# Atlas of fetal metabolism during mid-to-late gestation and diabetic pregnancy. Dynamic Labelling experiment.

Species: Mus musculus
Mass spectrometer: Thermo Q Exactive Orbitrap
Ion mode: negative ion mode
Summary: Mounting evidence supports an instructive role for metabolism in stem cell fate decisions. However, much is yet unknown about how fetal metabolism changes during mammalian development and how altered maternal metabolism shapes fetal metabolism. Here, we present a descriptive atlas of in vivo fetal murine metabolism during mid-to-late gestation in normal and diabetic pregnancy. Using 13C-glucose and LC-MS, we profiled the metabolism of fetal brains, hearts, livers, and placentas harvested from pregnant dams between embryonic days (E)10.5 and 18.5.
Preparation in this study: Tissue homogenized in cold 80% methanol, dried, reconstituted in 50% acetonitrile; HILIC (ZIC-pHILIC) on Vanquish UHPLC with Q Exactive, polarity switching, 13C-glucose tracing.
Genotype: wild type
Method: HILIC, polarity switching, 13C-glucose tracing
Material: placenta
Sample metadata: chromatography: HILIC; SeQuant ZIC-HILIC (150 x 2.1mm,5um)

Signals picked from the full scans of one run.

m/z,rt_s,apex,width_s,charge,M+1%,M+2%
340.202,1462,8.2e3,79,-,-,-
668.763,1462,7.7e3,41,-,-,-
193.049,1466,1.2e4,178,-,-,-
261.112,1466,9.1e3,103,-,-,-
228.943,1469,1.1e4,69,-,-,-
241.071,1472,1.3e4,192,-,-,-
224.092,1472,1.2e4,247,-,-,-
225.076,1472,1.1e4,117,-,-,-
135.080,1472,8.4e3,41,-,-,-
211.096,1472,8.4e3,27,-,-,-
227.164,1476,1.6e4,257,-,-,-
257.239,1476,8.6e3,96,-,-,-
275.091,1476,6.9e3,27,-,-,-
118.050,1476,6.5e3,38,-,-,-
211.108,1479,9.4e3,124,-,-,-
231.041,1479,9.2e3,24,-,-,-
155.089,1483,1.2e4,229,-,-,-
562.797,1483,1.0e4,175,-,-,-
215.164,1483,8.3e3,58,-,-,-
71.012,1483,8.0e3,41,-,-,-
218.090,1483,7.6e3,55,-,-,-
403.184,1486,8.6e3,76,-,-,-
486.989,1486,8.0e3,55,-,-,-
227.947,1486,7.9e3,24,-,-,-
101.979,1486,7.6e3,59,-,-,-
154.050,1486,6.7e3,41,-,-,-
325.155,1490,8.4e3,62,-,-,-
234.157,1490,8.0e3,38,-,-,-
113.023,1493,9.0e3,82,-,-,-
473.281,1493,8.2e3,38,-,-,-
194.081,1493,7.9e3,14,-,-,-
166.046,1496,2.2e4,113,-,-,-
116.078,1496,1.3e4,240,-,-,-
144.055,1496,1.3e4,76,-,-,-
342.134,1496,1.0e4,96,-,-,-
298.155,1496,1.0e4,141,-,-,-
266.151,1500,1.1e4,151,-,-,-
173.117,1500,1.1e4,196,-,-,-
293.150,1500,9.0e3,45,-,-,-
330.170,1503,1.3e4,206,-,-,-
313.164,1507,1.0e4,144,-,-,-
208.041,1507,7.5e3,45,-,-,-
185.044,1510,1.4e4,243,-,-,-
560.813,1510,1.3e4,86,-,-,-
417.861,1510,9.2e3,17,-,-,-
162.965,1514,1.5e4,45,-,-,-
96.991,1514,1.1e4,199,-,-,-
799.725,1514,9.1e3,28,-,-,-
640.778,1517,2.0e4,202,-,-,-
126.933,1517,9.0e3,31,-,-,-
105.054,1524,9.2e3,28,-,-,-
196.097,1524,9.0e3,137,-,-,-
315.054,1524,8.7e3,27,-,-,-
122.971,1528,1.5e4,28,-,-,-
185.963,1528,1.2e4,147,-,-,-
355.872,1528,1.1e4,65,-,-,-
297.046,1528,1.0e4,86,-,-,-
221.117,1528,8.3e3,17,-,-,-
375.868,1534,1.5e4,144,-,-,-
213.148,1534,1.2e4,233,-,-,-
159.101,1534,9.3e3,147,-,-,-
194.081,1534,8.7e3,27,-,-,-
178.933,1534,8.1e3,31,-,-,-
251.164,1538,8.7e3,24,-,-,-
378.985,1538,8.5e3,38,-,-,-
211.133,1541,1.1e4,267,-,-,-
341.178,1541,9.6e3,134,-,-,-
313.014,1541,8.7e3,62,-,-,-
166.046,1545,2.2e4,86,-,-,-
223.108,1545,1.2e4,175,-,-,-
225.076,1551,1.2e4,72,-,-,-
179.055,1551,1.1e4,89,-,-,-
746.742,1551,1.0e4,24,-,-,-
122.961,1555,1.9e4,69,-,-,-
142.922,1555,1.3e4,216,-,-,-
181.086,1555,9.5e3,27,-,-,-
763.251,1558,1.4e4,38,-,-,-
122.031,1558,1.1e4,192,-,-,-
194.982,1558,1.0e4,151,-,-,-
420.168,1558,8.4e3,24,-,-,-
946.661,1558,7.9e3,27,-,-,-
673.763,1562,1.5e4,21,-,-,-
693.760,1562,1.1e4,65,-,-,-
185.970,1562,1.1e4,34,-,-,-
207.049,1562,1.1e4,48,-,-,-
109.984,1562,9.6e3,65,-,-,-
183.138,1562,8.9e3,124,-,-,-
813.280,1565,1.0e4,96,-,-,-
185.963,1565,9.3e3,21,-,-,-
866.262,1568,1.2e4,110,-,-,-
139.075,1568,1.0e4,62,-,-,-
895.700,1568,9.4e3,21,-,-,-
166.046,1572,2.0e4,65,-,-,-
816.233,1572,1.4e4,51,-,-,-
873.706,1572,9.6e3,24,-,-,-
833.276,1575,1.4e4,134,-,-,-
231.041,1579,1.0e4,24,-,-,-
183.024,1579,1.0e4,65,-,-,-
226.180,1579,9.6e3,24,-,-,-
162.951,1583,2.3e4,72,-,-,-
